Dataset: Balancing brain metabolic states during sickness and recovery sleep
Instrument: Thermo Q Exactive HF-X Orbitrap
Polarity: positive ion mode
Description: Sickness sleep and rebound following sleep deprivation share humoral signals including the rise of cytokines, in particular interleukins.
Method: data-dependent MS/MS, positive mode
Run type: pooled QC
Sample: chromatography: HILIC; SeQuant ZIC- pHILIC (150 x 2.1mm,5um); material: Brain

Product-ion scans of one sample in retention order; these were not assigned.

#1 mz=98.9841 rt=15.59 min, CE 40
weak (<5%): m/z 81.070, 71.049, 82.029, 79.054, 80.974
very strong (>50%): m/z 98.984

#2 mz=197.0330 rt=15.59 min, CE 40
weak (<5%): m/z 137.096, 57.070, 141.055, 109.101, 73.084
medium (5-20%): m/z 127.988, 197.032, 116.972
strong (20-50%): m/z 159.977, 145.998
very strong (>50%): m/z 188.033, 161.022

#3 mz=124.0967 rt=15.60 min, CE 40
medium (5-20%): m/z 96.081, 98.030
strong (20-50%): m/z 107.060
very strong (>50%): m/z 83.060

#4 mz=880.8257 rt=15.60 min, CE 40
weak (<5%): m/z 304.290
medium (5-20%): m/z 98.984, 227.288
strong (20-50%): m/z 158.961
very strong (>50%): m/z 176.971, 352.935

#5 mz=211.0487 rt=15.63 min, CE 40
weak (<5%): m/z 140.996, 109.101, 125.972, 168.157, 170.021, 154.999, 159.006, 139.123, 143.012, 81.070, 187.990, 175.002
medium (5-20%): m/z 105.033, 149.059, 127.988, 140.126
strong (20-50%): m/z 159.978, 145.999
very strong (>50%): m/z 188.033, 161.022

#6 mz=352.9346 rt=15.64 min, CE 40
medium (5-20%): m/z 98.984
very strong (>50%): m/z 176.971, 158.961

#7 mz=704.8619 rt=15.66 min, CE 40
medium (5-20%): m/z 98.984
strong (20-50%): m/z 352.935, 158.960
very strong (>50%): m/z 176.971

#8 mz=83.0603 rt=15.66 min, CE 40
medium (5-20%): m/z 69.497
strong (20-50%): m/z 55.054
very strong (>50%): m/z 83.060

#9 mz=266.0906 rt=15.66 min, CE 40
medium (5-20%): m/z 197.046, 173.993, 147.932, 199.143, 157.817
strong (20-50%): m/z 238.058
very strong (>50%): m/z 239.080

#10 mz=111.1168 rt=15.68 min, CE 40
medium (5-20%): m/z 69.070
very strong (>50%): m/z 70.065

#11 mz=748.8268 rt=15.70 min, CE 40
weak (<5%): m/z 304.269, 220.959, 304.303, 126.018
medium (5-20%): m/z 572.850, 414.895, 378.876
strong (20-50%): m/z 198.953, 202.924
very strong (>50%): m/z 396.896, 220.935

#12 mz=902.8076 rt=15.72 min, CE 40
weak (<5%): m/z 198.932, 180.940, 356.892, 304.287, 105.904, 79.999
medium (5-20%): m/z 550.871, 392.913
strong (20-50%): m/z 374.915
very strong (>50%): m/z 198.953

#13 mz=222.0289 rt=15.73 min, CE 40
very strong (>50%): m/z 119.049, 163.039, 178.123, 203.929, 58.065, 91.054, 135.044

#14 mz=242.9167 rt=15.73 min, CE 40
weak (<5%): m/z 214.114, 76.013, 163.018, 172.018, 176.996, 155.052, 124.848, 164.929, 239.791
medium (5-20%): m/z 161.002
very strong (>50%): m/z 224.906, 242.917

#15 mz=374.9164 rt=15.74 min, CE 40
weak (<5%): m/z 180.941, 356.896, 276.926
very strong (>50%): m/z 198.953

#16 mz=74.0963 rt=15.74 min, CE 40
weak (<5%): m/z 57.070
very strong (>50%): m/z 74.096

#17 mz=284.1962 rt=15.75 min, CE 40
medium (5-20%): m/z 257.981, 226.190, 131.054
strong (20-50%): m/z 239.139
very strong (>50%): m/z 242.917, 224.907

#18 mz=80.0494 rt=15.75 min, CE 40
weak (<5%): m/z 53.039
very strong (>50%): m/z 80.049

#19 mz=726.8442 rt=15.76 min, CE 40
weak (<5%): m/z 180.942, 148.824, 392.912, 218.103, 144.068
strong (20-50%): m/z 374.915
very strong (>50%): m/z 198.953

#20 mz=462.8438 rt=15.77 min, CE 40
weak (<5%): m/z 225.043, 359.027, 444.836, 226.044, 242.888, 162.951, 325.983, 264.898, 193.818, 123.164
medium (5-20%): m/z 73.047, 430.090, 91.057, 360.029, 167.055, 446.120
very strong (>50%): m/z 462.844, 242.917, 224.906

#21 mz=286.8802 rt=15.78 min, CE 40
weak (<5%): m/z 161.943
medium (5-20%): m/z 204.922
very strong (>50%): m/z 186.911, 286.880

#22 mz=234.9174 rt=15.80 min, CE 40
weak (<5%): m/z 62.982
very strong (>50%): m/z 128.953

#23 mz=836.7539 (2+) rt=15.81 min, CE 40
weak (<5%): m/z 624.764, 642.777, 440.862, 230.196, 230.173, 638.799, 198.954, 422.849, 1531.806, 304.279, 458.868, 500.140
medium (5-20%): m/z 202.924, 444.834, 220.935
strong (20-50%): m/z 242.917, 224.906
very strong (>50%): m/z 660.790, 462.844

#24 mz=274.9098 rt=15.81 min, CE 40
medium (5-20%): m/z 274.909, 234.917
very strong (>50%): m/z 128.953

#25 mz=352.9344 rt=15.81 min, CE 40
medium (5-20%): m/z 98.984
very strong (>50%): m/z 176.971, 158.960

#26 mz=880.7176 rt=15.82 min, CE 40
weak (<5%): m/z 65.097
medium (5-20%): m/z 162.950, 229.091, 326.853, 880.717, 304.289, 264.898, 220.934, 496.800
strong (20-50%): m/z 444.832
very strong (>50%): m/z 242.917, 224.906, 682.774, 462.844

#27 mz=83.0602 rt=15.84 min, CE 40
medium (5-20%): m/z 67.162, 55.677
strong (20-50%): m/z 55.054
very strong (>50%): m/z 83.060

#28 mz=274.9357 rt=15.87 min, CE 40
medium (5-20%): m/z 234.917
very strong (>50%): m/z 128.953

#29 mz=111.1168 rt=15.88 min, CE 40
medium (5-20%): m/z 69.070
very strong (>50%): m/z 70.065

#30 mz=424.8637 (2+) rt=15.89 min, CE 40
weak (<5%): m/z 398.880
medium (5-20%): m/z 340.882, 234.918
strong (20-50%): m/z 380.874
very strong (>50%): m/z 128.953

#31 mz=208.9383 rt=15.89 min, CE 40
very strong (>50%): m/z 128.953

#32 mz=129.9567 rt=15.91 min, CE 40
weak (<5%): m/z 62.982, 57.070
strong (20-50%): m/z 129.957
very strong (>50%): m/z 84.044

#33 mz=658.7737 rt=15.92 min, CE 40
weak (<5%): m/z 472.827, 62.982
medium (5-20%): m/z 658.774
very strong (>50%): m/z 128.953

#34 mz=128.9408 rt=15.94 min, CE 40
weak (<5%): m/z 93.026
medium (5-20%): m/z 84.964, 73.035, 61.974
very strong (>50%): m/z 62.982

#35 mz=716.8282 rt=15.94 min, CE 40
weak (<5%): m/z 314.012, 218.765, 308.225
medium (5-20%): m/z 446.847, 304.289
strong (20-50%): m/z 486.842
very strong (>50%): m/z 128.953

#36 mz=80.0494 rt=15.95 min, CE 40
very strong (>50%): m/z 80.049

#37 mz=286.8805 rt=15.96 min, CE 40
weak (<5%): m/z 161.943
medium (5-20%): m/z 204.922
very strong (>50%): m/z 186.912, 286.880

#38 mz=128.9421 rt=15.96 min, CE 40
medium (5-20%): m/z 84.963, 61.974, 82.924, 89.092
very strong (>50%): m/z 62.982

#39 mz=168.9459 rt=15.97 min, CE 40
weak (<5%): m/z 62.982
very strong (>50%): m/z 128.953

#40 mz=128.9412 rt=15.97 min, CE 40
medium (5-20%): m/z 84.963, 66.083
very strong (>50%): m/z 62.982

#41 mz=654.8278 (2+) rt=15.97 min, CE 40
weak (<5%): m/z 440.707, 764.731, 289.363, 137.663, 188.766, 183.609
medium (5-20%): m/z 499.827, 340.881, 228.880, 304.273, 228.856
strong (20-50%): m/z 486.837, 446.846, 870.699
very strong (>50%): m/z 128.953

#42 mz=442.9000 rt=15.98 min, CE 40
medium (5-20%): m/z 304.302, 304.269, 237.158, 326.400
very strong (>50%): m/z 128.953, 274.911

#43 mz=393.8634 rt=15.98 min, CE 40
weak (<5%): m/z 186.913, 62.982, 287.884
very strong (>50%): m/z 128.953

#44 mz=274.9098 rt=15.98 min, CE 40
weak (<5%): m/z 168.946
medium (5-20%): m/z 274.909, 234.917
very strong (>50%): m/z 128.953

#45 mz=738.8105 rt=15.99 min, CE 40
weak (<5%): m/z 279.063, 180.809, 453.269, 206.895, 61.908
medium (5-20%): m/z 304.277
strong (20-50%): m/z 552.808
very strong (>50%): m/z 128.953

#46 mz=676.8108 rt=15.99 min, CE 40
weak (<5%): m/z 50.840, 52.720, 75.606, 171.711, 133.768
strong (20-50%): m/z 552.806
very strong (>50%): m/z 128.953

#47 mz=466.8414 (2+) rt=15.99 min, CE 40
weak (<5%): m/z 822.737, 698.765, 446.848
very strong (>50%): m/z 128.953

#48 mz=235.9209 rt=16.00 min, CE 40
weak (<5%): m/z 62.982, 218.939, 235.919
medium (5-20%): m/z 159.065
very strong (>50%): m/z 128.953, 129.957

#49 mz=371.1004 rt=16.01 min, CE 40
weak (<5%): m/z 206.042, 78.110
medium (5-20%): m/z 299.062, 266.998, 204.922, 283.030, 285.044, 285.872, 159.079, 270.175
strong (20-50%): m/z 268.978
very strong (>50%): m/z 286.880, 91.057, 285.009, 355.069, 186.912, 73.047, 326.873

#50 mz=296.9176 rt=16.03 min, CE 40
strong (20-50%): m/z 234.917
very strong (>50%): m/z 128.953

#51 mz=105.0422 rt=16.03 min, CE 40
strong (20-50%): m/z 105.045, 103.054
very strong (>50%): m/z 95.049, 77.038

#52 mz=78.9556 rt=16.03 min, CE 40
weak (<5%): m/z 57.495, 67.715
medium (5-20%): m/z 62.019
strong (20-50%): m/z 78.956, 61.011
very strong (>50%): m/z 63.998

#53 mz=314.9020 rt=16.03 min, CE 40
weak (<5%): m/z 304.296
medium (5-20%): m/z 314.902, 234.918
strong (20-50%): m/z 274.909
very strong (>50%): m/z 128.953

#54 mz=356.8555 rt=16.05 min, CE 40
weak (<5%): m/z 91.057
medium (5-20%): m/z 356.855, 250.891
strong (20-50%): m/z 128.953
very strong (>50%): m/z 144.927

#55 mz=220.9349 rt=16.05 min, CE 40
weak (<5%): m/z 202.946
strong (20-50%): m/z 220.935
very strong (>50%): m/z 202.924

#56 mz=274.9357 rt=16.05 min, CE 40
medium (5-20%): m/z 234.917
very strong (>50%): m/z 128.953

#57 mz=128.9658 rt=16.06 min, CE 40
medium (5-20%): m/z 115.688, 70.888
very strong (>50%): m/z 62.982

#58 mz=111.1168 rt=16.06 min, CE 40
weak (<5%): m/z 96.068
medium (5-20%): m/z 69.070
very strong (>50%): m/z 70.065

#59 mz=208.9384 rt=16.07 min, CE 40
very strong (>50%): m/z 128.953

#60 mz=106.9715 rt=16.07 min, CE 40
medium (5-20%): m/z 79.054, 105.070
strong (20-50%): m/z 91.054
very strong (>50%): m/z 62.982
